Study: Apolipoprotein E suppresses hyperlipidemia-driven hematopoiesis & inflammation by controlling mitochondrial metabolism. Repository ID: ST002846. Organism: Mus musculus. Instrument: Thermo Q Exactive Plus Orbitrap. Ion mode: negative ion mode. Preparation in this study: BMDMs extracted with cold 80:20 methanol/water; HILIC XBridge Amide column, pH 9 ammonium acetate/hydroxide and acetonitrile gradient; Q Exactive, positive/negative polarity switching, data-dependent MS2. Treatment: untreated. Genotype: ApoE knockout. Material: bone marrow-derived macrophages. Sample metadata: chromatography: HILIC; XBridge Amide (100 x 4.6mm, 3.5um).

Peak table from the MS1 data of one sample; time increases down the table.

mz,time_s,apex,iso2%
132.900,8,8.7e5,-
243.899,8,5.8e5,-
161.914,8,3.5e5,-
245.895,8,2.2e5,-
216.881,8,1.3e5,-
134.899,8,1.2e5,-
218.876,8,6.9e4,-
165.935,8,3.6e4,-
119.947,12,3.5e5,-
119.976,12,4.6e4,-
134.938,12,4.0e4,-
134.853,13,3.6e4,-
160.938,13,2.7e4,-
119.947,21,3.5e5,-
134.890,21,7.2e4,-
143.036,21,3.8e4,-
141.012,22,9.2e4,-
141.012,22,8.5e4,-
91.030,26,2.9e5,-
114.921,26,3.2e4,-
125.900,29,5.0e4,-
134.901,31,5.1e4,-
114.921,33,4.0e4,-
125.900,34,3.9e4,-
230.923,34,2.7e4,-
119.071,41,2.9e4,-
125.900,43,5.1e4,-
114.920,43,3.4e4,-
141.012,45,1.0e5,-
305.023,45,3.0e4,-
153.869,47,1.4e5,-
155.866,47,9.2e4,-
60.019,48,5.2e4,-
125.900,50,5.0e4,-
128.035,52,9.7e5,-
143.036,55,4.7e4,-
128.035,57,1.0e6,-
141.064,57,2.7e4,-
155.008,59,3.8e4,-
114.921,59,3.2e4,-
141.011,62,9.2e4,-
61.020,62,5.4e4,-
91.030,64,3.1e5,-
156.984,64,6.0e4,-
60.020,64,4.8e4,-
398.124,64,3.6e4,-
112.052,67,5.6e5,-
125.900,69,6.6e4,-
128.035,73,1.1e6,-
135.895,73,4.9e5,-
73.030,73,4.7e5,-
299.006,73,3.8e4,-
143.035,73,3.2e4,-
278.010,74,3.5e4,-
91.030,78,2.6e5,-
156.985,78,6.3e4,-
314.931,79,3.4e4,-
112.052,83,5.0e5,-
154.997,83,2.8e4,-
155.010,83,2.7e4,-
128.035,85,9.4e5,-
114.921,86,3.3e4,-
73.030,90,4.8e5,-
91.030,93,3.3e5,-
287.912,93,4.0e4,-
141.063,93,3.0e4,-
119.001,93,2.8e4,-
272.883,95,8.6e4,-
125.900,95,7.4e4,-
124.999,95,6.8e4,-
305.082,95,2.9e4,-
116.934,95,2.8e4,-
128.035,99,1.0e6,-
156.986,99,6.0e4,-
155.008,100,4.2e4,-
278.011,100,3.4e4,-
280.008,100,3.3e4,-
156.984,102,5.8e4,-
114.921,106,3.1e4,-
61.020,109,5.0e4,-
141.012,111,1.0e5,-
116.934,111,3.8e4,-
155.008,116,3.9e4,-
137.967,118,2.8e4,-
116.934,120,4.0e4,-
158.871,123,3.1e4,-
125.900,125,9.9e4,-
278.011,125,5.1e4,-
114.936,127,7.9e4,-
127.897,127,4.3e4,-
155.008,127,3.6e4,-
91.030,130,3.0e5,-
141.012,130,9.0e4,-
119.031,130,7.7e4,-
154.995,130,3.6e4,-
281.001,133,1.2e5,-
354.985,133,5.5e4,-
304.979,133,5.1e4,-
304.052,133,4.5e4,-
279.004,135,5.6e5,-
112.052,135,5.1e5,-
243.046,135,8.7e4,-
140.972,135,3.9e4,-
356.982,135,3.8e4,-
119.000,135,3.3e4,-
277.007,137,8.3e5,-
243.028,137,3.8e5,-
125.900,137,1.1e5,-
241.031,139,1.0e6,-
319.008,139,1.3e5,-
327.068,139,7.2e4,40
268.094,139,3.5e4,-
245.043,139,3.0e4,-
242.029,139,3.0e4,-
396.985,139,2.7e4,-
215.015,140,5.6e5,-
190.971,140,2.2e5,-
192.967,140,1.6e5,-
321.005,140,6.3e4,-
351.112,140,6.2e4,-
181.054,140,4.4e4,-
194.964,140,4.1e4,-
280.008,140,3.6e4,-
268.948,140,3.5e4,-
154.995,140,3.4e4,-
270.945,140,3.4e4,-
155.008,140,3.3e4,-
313.052,140,3.2e4,-
100.961,140,3.0e4,-
119.061,140,2.8e4,-
273.057,142,6.2e4,-
154.037,146,1.5e5,-
288.909,146,9.1e4,-
259.041,146,5.3e4,-
293.029,146,3.9e4,-
273.038,146,3.0e4,-
184.038,146,2.9e4,-
400.102,146,2.8e4,-
283.029,147,4.9e4,-
141.063,147,3.5e4,-
114.921,147,3.2e4,-
119.071,147,3.0e4,-
185.046,147,2.8e4,-
170.046,147,2.8e4,-
148.062,147,2.7e4,-
299.006,149,5.7e4,-
157.062,149,2.7e4,-
173.004,151,8.1e5,32
250.982,151,3.7e5,-
91.030,151,2.9e5,-
141.012,151,8.6e4,-
237.953,151,6.6e4,-
300.068,151,4.5e4,-
330.956,151,3.4e4,-
328.959,153,6.1e4,-
119.000,153,3.2e4,-
210.932,156,4.0e5,-
277.033,156,3.9e4,-
234.959,156,2.7e4,-
236.953,158,4.2e5,-
141.013,158,8.8e4,-
174.004,158,3.8e4,-
251.981,158,3.4e4,-
364.890,158,2.8e4,-
208.935,159,1.0e6,-
252.979,159,1.3e5,-
522.941,159,5.7e4,-
261.500,159,4.0e4,-
212.928,159,3.3e4,-
525.941,161,2.3e5,-
575.925,161,1.0e5,-
460.934,161,4.4e4,-
398.937,163,5.7e5,-
348.940,163,1.8e5,-
448.934,163,1.5e5,-
359.996,163,8.3e4,-
539.956,163,6.2e4,-
298.943,165,5.7e5,-
286.912,165,2.0e5,-
712.952,165,4.7e4,-
612.957,166,3.3e5,-
507.053,166,2.2e5,-
284.114,166,2.1e5,-
248.946,166,7.8e4,-
284.053,166,7.0e4,-
211.931,166,3.6e4,-
61.988,168,1.1e6,-
244.908,168,3.1e5,-
246.905,168,2.9e5,-
489.278,168,2.6e5,-
468.971,168,2.6e5,-
105.960,168,2.4e5,-
239.067,168,1.8e5,-
462.963,168,1.6e5,-
248.902,168,8.2e4,-
654.113,168,8.1e4,-
119.031,168,7.8e4,-
298.094,168,7.3e4,-
312.110,168,5.9e4,-
568.967,168,5.2e4,-
